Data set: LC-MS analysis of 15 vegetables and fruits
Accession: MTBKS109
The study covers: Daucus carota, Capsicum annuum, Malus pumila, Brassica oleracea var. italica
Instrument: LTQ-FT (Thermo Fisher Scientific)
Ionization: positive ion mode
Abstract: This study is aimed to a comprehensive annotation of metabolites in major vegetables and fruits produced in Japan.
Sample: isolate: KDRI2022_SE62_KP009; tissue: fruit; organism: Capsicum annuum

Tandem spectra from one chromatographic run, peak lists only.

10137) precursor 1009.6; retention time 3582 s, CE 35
mass/charge  RelativeIntensity
285.3  268
399.4  150
413.3  377
427.3  211
537.5  212
559.3  229
573.6  318
575.3  219
683.6  185
701.6  357
711.4  155
721.3  222
829.8  154
845.6  194
847.5  341
863.5  1000
873.6  288
991.6  258

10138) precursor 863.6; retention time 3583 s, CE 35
mass/charge  RelativeIntensity
267.2  277
271.5  234
279.3  279
281.2  411
285.3  215
311.3  228
333.2  171
343.4  177
367.4  170
413.3  508
517.3  260
575.3  1000
683.6  406
701.4  702
713.6  287
715.6  225
819.3  1000
845.6  449

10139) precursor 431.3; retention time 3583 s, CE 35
mass/charge  RelativeIntensity
187.1  208
189.2  176
190.2  205
229.2  190
257.4  255
258.3  169
266.2  199
267.1  221
268.3  543
284.4  305
285.3  491
286.3  581
369.2  192
370.3  209
378.3  303
396.3  566
413.2  288
414.2  1000

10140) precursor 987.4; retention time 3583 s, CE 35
mass/charge  RelativeIntensity
291.0  141
363.1  108
384.3  240
395.2  151
399.0  116
411.3  134
413.3  1000
529.7  209
541.2  483
559.5  124
661.4  450
707.5  222
721.1  124
825.5  189
883.6  115
887.2  141
925.1  337
943.4  370

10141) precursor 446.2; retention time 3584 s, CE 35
mass/charge  RelativeIntensity
126.9  58
213.1  91
230.9  602
248.4  59
249.0  784
255.1  65
357.1  70
375.0  360
392.4  375
393.1  1000
410.2  107
410.9  542
428.0  62

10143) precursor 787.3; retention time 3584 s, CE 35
mass/charge  RelativeIntensity
755.3  1000

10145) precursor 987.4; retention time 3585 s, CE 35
mass/charge  RelativeIntensity
309.4  106
327.2  226
351.4  234
355.1  221
413.6  348
515.2  361
559.4  1000
568.6  542
580.8  457
721.6  449
807.4  232
838.5  168
841.4  676
943.3  465
969.3  514

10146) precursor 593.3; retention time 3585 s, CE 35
mass/charge  RelativeIntensity
198.9  153
253.1  139
255.2  181
267.2  234
273.0  161
283.3  167
285.3  270
367.4  119
369.4  137
377.2  298
395.3  458
411.2  144
413.2  405
431.3  582
447.5  118
539.4  170
557.4  357
575.3  1000

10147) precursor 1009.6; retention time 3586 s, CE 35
mass/charge  RelativeIntensity
285.1  419
316.1  362
377.3  319
413.2  896
414.3  536
417.3  309
425.1  365
555.5  455
575.1  384
636.3  356
684.4  632
721.3  637
729.5  340
846.7  289
848.3  533
863.7  1000
864.7  772
974.4  579

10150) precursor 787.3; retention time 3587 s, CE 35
mass/charge  RelativeIntensity
755.2  1000

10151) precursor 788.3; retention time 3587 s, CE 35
mass/charge  RelativeIntensity
755.3  1000
756.3  419

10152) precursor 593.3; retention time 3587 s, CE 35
mass/charge  RelativeIntensity
257.1  100
265.2  99
267.2  131
283.0  99
285.2  168
309.2  87
367.4  104
368.9  82
393.3  103
394.2  92
395.3  439
411.5  152
413.2  431
429.2  79
431.3  315
447.5  87
557.2  328
575.4  1000

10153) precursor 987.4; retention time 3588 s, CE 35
mass/charge  RelativeIntensity
339.5  209
369.4  200
377.3  211
395.3  358
397.5  209
413.4  1000
477.5  525
559.3  181
569.1  406
579.9  221
701.3  200
763.4  203
823.3  242
841.2  363
861.2  189
867.1  188
943.6  943
969.3  527

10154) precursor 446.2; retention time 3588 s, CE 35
mass/charge  RelativeIntensity
230.9  617
248.8  515
284.0  44
356.9  97
374.5  83
375.1  297
392.2  84
393.0  1000
410.7  433
428.2  84

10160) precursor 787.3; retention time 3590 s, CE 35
mass/charge  RelativeIntensity
755.3  1000

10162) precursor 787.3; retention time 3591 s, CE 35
mass/charge  RelativeIntensity
755.3  1000
756.3  395

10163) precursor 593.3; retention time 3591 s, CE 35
mass/charge  RelativeIntensity
229.1  124
255.3  163
257.2  271
265.3  115
267.2  193
281.1  177
283.2  208
285.4  170
367.1  242
377.2  437
395.2  381
413.2  515
429.3  170
431.2  416
447.2  174
539.5  142
557.5  450
575.2  1000

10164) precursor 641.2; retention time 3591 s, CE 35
mass/charge  RelativeIntensity
312.9  117
333.4  228
375.2  148
392.7  106
410.6  92
417.6  92
443.2  131
461.2  197
465.4  175
478.5  90
559.9  93
561.9  186
574.2  123
597.1  194
605.1  1000
609.5  199
622.4  547
623.1  849

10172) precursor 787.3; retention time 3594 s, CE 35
mass/charge  RelativeIntensity
755.3  1000
756.3  324

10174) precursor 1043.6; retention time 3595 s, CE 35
mass/charge  RelativeIntensity
396.4  419
475.6  79
480.5  226
553.8  124
675.6  300
679.3  103
701.7  220
719.5  246
744.4  367
753.3  354
785.4  109
819.8  128
881.3  1000
981.8  392
999.7  211
1011.2  231

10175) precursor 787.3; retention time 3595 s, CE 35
mass/charge  RelativeIntensity
756.3  1000
757.3  694

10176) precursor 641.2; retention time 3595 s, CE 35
mass/charge  RelativeIntensity
307.0  79
308.0  69
309.4  114
315.2  82
335.4  70
365.0  74
374.9  83
466.4  166
535.7  65
544.6  67
586.9  225
590.1  72
595.4  116
596.0  82
605.0  676
609.3  179
610.1  93
622.9  1000

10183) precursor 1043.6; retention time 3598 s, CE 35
mass/charge  RelativeIntensity
347.3  458
553.6  219
627.3  527
654.1  519
677.2  97
699.4  424
715.5  475
720.3  118
897.6  128
918.8  87
921.2  621
993.6  221
999.7  517
1007.6  188
1011.1  162
1025.4  1000
1026.5  295

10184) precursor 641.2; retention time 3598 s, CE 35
mass/charge  RelativeIntensity
197.2  65
273.1  82
355.3  65
356.9  211
374.9  97
399.2  62
473.9  53
483.2  54
501.2  71
550.9  81
555.0  102
586.9  196
600.0  67
604.9  254
608.1  58
611.2  55
622.9  1000
623.7  55

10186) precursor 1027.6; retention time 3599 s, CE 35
mass/charge  RelativeIntensity
373.5  258
539.3  343
545.1  228
550.0  464
572.8  328
590.2  327
700.4  512
701.4  510
745.9  234
803.9  842
809.5  1000
829.9  479
847.0  672
861.3  761
862.8  292
941.9  242
991.2  270
995.4  699

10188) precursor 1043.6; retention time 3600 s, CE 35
mass/charge  RelativeIntensity
529.5  187
627.5  238
675.5  302
713.4  111
717.8  505
844.5  134
858.9  630
862.5  572
863.3  208
881.6  672
967.0  1000
975.4  263
1011.4  164
1023.5  638
1025.9  292
1043.9  248

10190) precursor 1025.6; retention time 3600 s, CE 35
mass/charge  RelativeIntensity
351.5  286
363.3  139
407.6  238
413.4  352
427.5  187
429.4  351
445.5  415
535.4  144
571.6  167
612.7  151
643.2  192
755.7  218
870.4  272
879.2  507
957.3  151
981.2  342
993.5  1000
1007.6  265

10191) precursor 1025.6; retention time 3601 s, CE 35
mass/charge  RelativeIntensity
411.0  200
497.2  163
528.4  515
552.4  324
579.2  128
589.6  93
599.5  427
701.6  300
723.3  319
749.2  336
795.3  472
802.9  270
811.1  189
848.0  282
865.8  265
872.3  221
995.4  1000
1009.4  981

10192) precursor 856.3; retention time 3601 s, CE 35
mass/charge  RelativeIntensity
339.1  153
357.0  184
374.8  110
443.1  67
465.4  64
478.8  104
569.0  244
587.1  736
604.6  226
605.2  1000
622.2  68
623.0  841
640.3  122
640.9  409
713.3  66
784.7  74
785.3  73
802.6  105

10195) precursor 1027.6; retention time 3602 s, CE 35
mass/charge  RelativeIntensity
412.4  453
465.3  391
511.5  665
533.5  435
589.3  453
590.8  646
600.8  521
616.7  444
701.5  1000
745.9  454
798.0  365
880.6  681
881.7  511
982.9  359
983.6  925
995.0  674
995.6  665
1009.4  961

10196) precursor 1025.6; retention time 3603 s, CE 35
mass/charge  RelativeIntensity
315.3  351
377.5  366
413.2  670
539.7  889
553.6  490
555.3  648
574.0  854
601.5  482
641.8  257
701.3  266
737.5  291
834.1  284
863.4  1000
875.5  232
897.6  288
981.4  367
993.4  688
1007.7  401

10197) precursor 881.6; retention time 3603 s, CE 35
mass/charge  RelativeIntensity
308.3  425
351.3  120
398.9  162
411.2  210
447.7  118
481.3  162
519.3  210
543.4  152
556.2  120
569.6  214
609.6  137
701.4  853
719.5  344
735.3  349
837.4  610
849.4  175
859.6  461
863.5  1000

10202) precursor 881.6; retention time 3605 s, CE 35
mass/charge  RelativeIntensity
267.1  85
295.4  120
379.5  73
411.5  105
453.2  114
494.9  98
517.2  78
570.5  119
579.8  139
699.4  117
701.6  1000
719.8  172
720.7  113
735.5  93
825.8  86
837.4  119
863.1  321
872.1  106

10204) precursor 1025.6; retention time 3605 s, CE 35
mass/charge  RelativeIntensity
287.1  307
433.4  298
448.4  290
499.4  383
517.5  374
573.7  651
665.6  453
683.5  1000
737.5  625
765.5  330
782.9  295
845.6  380
863.5  314
895.8  443
921.4  369
981.3  541
993.4  491
1007.7  508

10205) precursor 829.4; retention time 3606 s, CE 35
mass/charge  RelativeIntensity
250.2  1000
264.9  52
282.0  53
291.1  81
293.1  357
310.2  81
338.2  107
355.2  53
356.2  399
439.4  48
474.1  687
500.0  48
619.2  394
723.4  783
811.5  212

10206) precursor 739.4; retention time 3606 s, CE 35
mass/charge  RelativeIntensity
243.1  310
255.1  692
269.2  300
347.3  319
354.0  297
357.2  537
369.4  397
377.4  359
395.1  295
429.1  616
431.4  535
455.5  336
541.2  407
559.4  311
575.9  482
695.5  408
721.1  1000
721.7  318

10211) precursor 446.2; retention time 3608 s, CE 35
mass/charge  RelativeIntensity
126.9  48
212.4  42
213.0  93
230.9  569
248.3  89
249.0  608
271.2  44
283.6  64
284.3  72
357.0  159
374.9  287
392.5  557
393.1  1000
410.7  512
421.8  41
427.7  188
428.5  98

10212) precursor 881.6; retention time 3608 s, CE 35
mass/charge  RelativeIntensity
265.0  139
452.8  160
459.4  143
461.4  289
473.6  150
524.5  247
555.3  141
639.5  159
673.5  133
683.5  397
701.6  1000
725.9  330
735.5  522
746.3  139
819.6  218
837.2  353
863.4  752
881.9  260

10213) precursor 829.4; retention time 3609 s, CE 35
mass/charge  RelativeIntensity
250.2  994
265.1  65
291.2  59
293.2  393
309.2  54
310.2  134
338.3  166
355.0  105
356.1  499
474.3  862
500.2  50
602.3  79
619.2  426
723.3  1000
811.3  260

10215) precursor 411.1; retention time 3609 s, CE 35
mass/charge  RelativeIntensity
197.2  59
200.9  44
229.2  82
230.9  60
249.2  103
265.1  54
283.0  55
317.2  91
351.2  49
365.3  120
370.3  158
374.9  68
392.5  306
393.3  1000
394.6  67
399.8  64

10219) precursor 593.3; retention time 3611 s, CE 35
mass/charge  RelativeIntensity
257.3  121
267.2  100
283.1  193
285.2  307
301.3  141
309.2  113
367.3  107
377.3  194
395.2  535
413.4  407
429.1  181
431.1  374
445.3  112
447.2  212
539.3  138
549.4  137
557.3  387
575.2  1000

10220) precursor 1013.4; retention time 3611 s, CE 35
mass/charge  RelativeIntensity
490.3  41
613.2  806
645.2  64
775.4  41
858.4  98
890.2  114
963.4  59
981.2  1000

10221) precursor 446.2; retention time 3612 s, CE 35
mass/charge  RelativeIntensity
127.0  51
144.9  45
227.3  64
230.9  306
248.9  485
253.1  45
284.1  55
305.3  59
357.0  61
375.0  240
392.9  1000
410.3  96
411.0  382
427.3  75
428.3  131

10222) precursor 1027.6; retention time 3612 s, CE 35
mass/charge  RelativeIntensity
367.8  286
394.3  544
453.2  688
456.2  420
465.5  150
586.4  102
626.3  272
702.3  362
726.1  328
727.3  131
740.2  169
830.6  727
855.7  495
864.3  430
868.5  116
944.4  1000
984.3  771
996.1  222

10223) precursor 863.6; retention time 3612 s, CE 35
mass/charge  RelativeIntensity
267.2  454
281.1  332
285.2  355
321.0  254
347.2  257
411.5  409
413.3  669
555.3  213
575.3  829
577.4  353
647.1  256
683.2  199
701.6  625
713.6  245
727.4  206
819.2  1000
820.1  444
845.6  672

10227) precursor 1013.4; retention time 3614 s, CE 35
mass/charge  RelativeIntensity
448.2  49
595.3  70
613.2  1000
645.2  64
858.3  107
890.4  100
981.2  926

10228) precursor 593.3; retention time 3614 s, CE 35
mass/charge  RelativeIntensity
267.2  232
283.0  158
285.2  213
301.1  190
313.3  122
349.4  113
367.3  123
377.3  169
395.2  405
411.2  129
413.2  500
429.2  113
431.2  395
447.3  141
539.3  124
556.8  157
557.5  378
575.2  1000

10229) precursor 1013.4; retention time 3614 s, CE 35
mass/charge  RelativeIntensity
448.3  52
449.5  56
460.4  46
477.2  44
613.2  443
614.3  626
645.3  89
646.2  95
858.4  51
859.2  61
891.3  134
981.6  299
982.3  1000

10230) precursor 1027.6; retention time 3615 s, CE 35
mass/charge  RelativeIntensity
470.3  648
558.3  222
600.5  676
701.8  320
704.9  151
831.2  278
862.0  434
865.4  541
876.4  193
883.1  252
896.4  229
920.3  341
939.2  681
968.5  122
992.3  534
996.5  963
1010.4  1000

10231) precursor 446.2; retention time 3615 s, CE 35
mass/charge  RelativeIntensity
127.1  57
212.9  71
222.5  44
230.9  524
248.4  90
249.0  563
252.9  51
357.1  66
374.9  296
392.3  139
393.0  1000
410.3  81
410.9  383
427.3  62
428.3  186

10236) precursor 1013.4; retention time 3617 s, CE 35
mass/charge  RelativeIntensity
448.2  77
595.3  46
613.3  986
645.3  103
858.5  83
890.4  95
981.3  1000

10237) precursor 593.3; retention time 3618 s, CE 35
mass/charge  RelativeIntensity
255.1  214
257.2  138
265.3  148
281.1  115
283.1  177
285.1  173
367.3  134
377.3  296
393.2  220
395.2  707
413.2  494
429.4  174
431.3  440
447.2  183
521.5  115
539.5  330
557.2  510
575.4  1000

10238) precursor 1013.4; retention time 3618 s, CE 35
mass/charge  RelativeIntensity
449.1  42
477.5  43
613.3  531
614.3  725
646.2  41
858.3  48
859.2  97
891.2  133
981.6  389
982.3  1000

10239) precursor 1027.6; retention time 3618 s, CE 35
mass/charge  RelativeIntensity
297.3  660
316.5  325
364.3  636
516.5  499
528.6  312
701.7  463
702.7  713
720.5  1000
731.6  380
743.7  652
812.6  631
848.4  615
866.7  863
875.0  728
881.1  354
904.3  604
991.8  304
992.5  753

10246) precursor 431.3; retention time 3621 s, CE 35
mass/charge  RelativeIntensity
159.1  122
173.1  164
189.1  269
215.1  105
227.1  147
229.2  159
255.1  145
257.2  302
265.2  134
267.2  247
283.2  283
285.2  786
327.3  118
367.2  115
369.2  352
377.3  180
395.3  682
413.2  1000

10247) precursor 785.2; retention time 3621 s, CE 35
mass/charge  RelativeIntensity
336.9  155
428.0  153
461.3  222
464.8  202
519.5  191
586.7  291
605.1  380
619.8  148
623.2  220
695.1  423
713.1  579
730.9  545
731.5  297
741.7  269
748.9  1000
749.7  157
766.4  190
767.2  895

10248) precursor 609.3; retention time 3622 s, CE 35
mass/charge  RelativeIntensity
201.2  190
253.1  171
285.1  424
345.2  176
411.7  290
419.3  327
429.2  536
433.6  200
445.4  295
447.3  293
461.2  171
495.4  187
529.4  229
565.4  422
573.0  263
573.6  444
591.3  1000
592.8  350

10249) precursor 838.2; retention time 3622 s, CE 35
mass/charge  RelativeIntensity
339.0  132
357.2  83
465.2  66
482.9  57
501.1  55
550.8  47
569.0  120
587.1  145
605.0  120
611.2  40
629.2  52
659.1  51
677.1  154
695.1  542
713.1  850
731.1  1000
749.1  528
767.1  424

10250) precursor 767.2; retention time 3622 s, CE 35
mass/charge  RelativeIntensity
285.0  75
379.2  74
429.0  84
443.2  79
465.0  75
568.8  84
586.7  162
587.3  82
605.1  454
610.9  87
683.8  68
694.9  439
713.1  707
723.0  196
723.7  70
731.1  1000
740.9  90
749.0  748

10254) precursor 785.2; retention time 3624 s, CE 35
mass/charge  RelativeIntensity
399.3  160
437.3  56
459.3  118
497.1  65
518.6  83
555.4  68
605.0  217
713.0  205
714.7  108
720.2  80
731.1  742
741.4  111
749.1  980
751.1  79
752.3  77
753.3  126
767.0  1000
767.7  54

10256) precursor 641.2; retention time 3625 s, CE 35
mass/charge  RelativeIntensity
253.0  121
315.0  246
356.9  320
375.1  145
377.1  98
383.2  131
469.5  161
513.6  93
569.3  138
577.5  95
580.4  219
587.0  639
596.3  112
605.0  865
609.1  367
622.5  691
623.2  1000
629.2  175

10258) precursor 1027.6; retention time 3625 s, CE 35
mass/charge  RelativeIntensity
410.9  508
458.2  974
462.6  266
520.2  472
539.4  267
655.4  260
685.4  720
700.7  282
701.3  678
713.4  348
797.3  315
847.6  392
865.7  299
991.3  845
994.2  1000
995.3  650
999.0  912
1009.3  359

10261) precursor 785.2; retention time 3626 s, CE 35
mass/charge  RelativeIntensity
308.3  109
345.2  134
390.9  80
465.2  117
497.0  95
505.4  81
531.7  141
587.2  282
604.5  172
623.3  145
695.0  111
713.2  138
731.2  227
748.9  339
753.4  79
766.3  129
767.2  1000
768.0  354

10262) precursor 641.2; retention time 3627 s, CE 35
mass/charge  RelativeIntensity
339.1  110
341.3  67
370.6  77
374.9  133
393.1  146
461.1  68
483.1  130
484.0  86
501.0  101
531.1  70
543.0  71
566.0  67
579.1  92
580.3  99
584.6  125
604.9  330
622.2  248
623.1  1000

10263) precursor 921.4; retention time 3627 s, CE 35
mass/charge  RelativeIntensity
613.3  152
645.4  41
766.3  141
889.4  1000

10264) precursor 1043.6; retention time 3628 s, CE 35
mass/charge  RelativeIntensity
416.8  389
468.8  470
544.9  259
551.0  341
631.8  310
681.8  414
697.1  304
700.0  328
739.5  242
750.5  313
776.2  635
788.8  245
827.7  737
845.5  527
859.1  414
861.2  1000
986.7  377
1011.7  237

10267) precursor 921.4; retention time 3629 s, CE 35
mass/charge  RelativeIntensity
613.2  103
766.2  155
798.2  49
889.3  1000

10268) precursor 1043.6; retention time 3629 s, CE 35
mass/charge  RelativeIntensity
468.2  453
615.6  472
644.6  626
655.6  525
696.9  315
699.3  544
717.5  454
772.8  294
777.0  331
801.0  299
817.1  346
863.5  730
915.4  567
931.9  453
940.2  734
970.0  1000
1011.4  528
1017.8  555

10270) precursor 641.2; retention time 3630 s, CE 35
mass/charge  RelativeIntensity
393.4  146
399.7  215
421.0  184
437.3  163
478.5  455
501.1  184
521.4  159
543.7  391
569.2  583
580.3  166
586.7  234
594.3  187
597.7  229
605.2  344
622.4  1000
623.2  729
624.2  163
631.6  286

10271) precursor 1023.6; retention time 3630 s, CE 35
mass/charge  RelativeIntensity
285.0  521
326.2  333
465.1  554
479.1  452
555.5  806
718.5  489
723.0  596
723.9  413
724.9  384
759.4  635
761.5  542
794.0  316
844.4  364
845.7  805
861.5  1000
863.4  740
913.3  333
993.1  542

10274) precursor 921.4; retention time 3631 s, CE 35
mass/charge  RelativeIntensity
613.3  109
766.3  174
798.4  61
889.3  1000

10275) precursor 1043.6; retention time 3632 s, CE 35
mass/charge  RelativeIntensity
496.5  650
599.3  511
633.0  507
662.6  396
699.3  1000
720.8  406
784.7  683
829.2  437
845.3  541
861.1  381
863.5  538
881.1  417
959.3  396
1010.8  525
1011.5  936
1026.9  659
1027.7  388
1043.5  404

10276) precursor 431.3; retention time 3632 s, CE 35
mass/charge  RelativeIntensity
145.0  97
149.1  101
163.1  82
173.2  100
189.0  228
199.0  92
227.2  102
229.2  88
255.3  172
257.3  167
267.2  254
283.2  277
285.2  634
301.1  151
369.2  126
377.3  167
395.3  584
413.2  1000

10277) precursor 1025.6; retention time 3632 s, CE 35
mass/charge  RelativeIntensity
299.1  591
347.3  517
351.5  1000
359.5  418
499.6  502
555.8  418
631.5  420
681.5  587
697.6  654
701.4  592
737.6  444
791.3  705
845.5  656
863.3  630
879.4  944
881.3  546
981.3  903
982.3  409
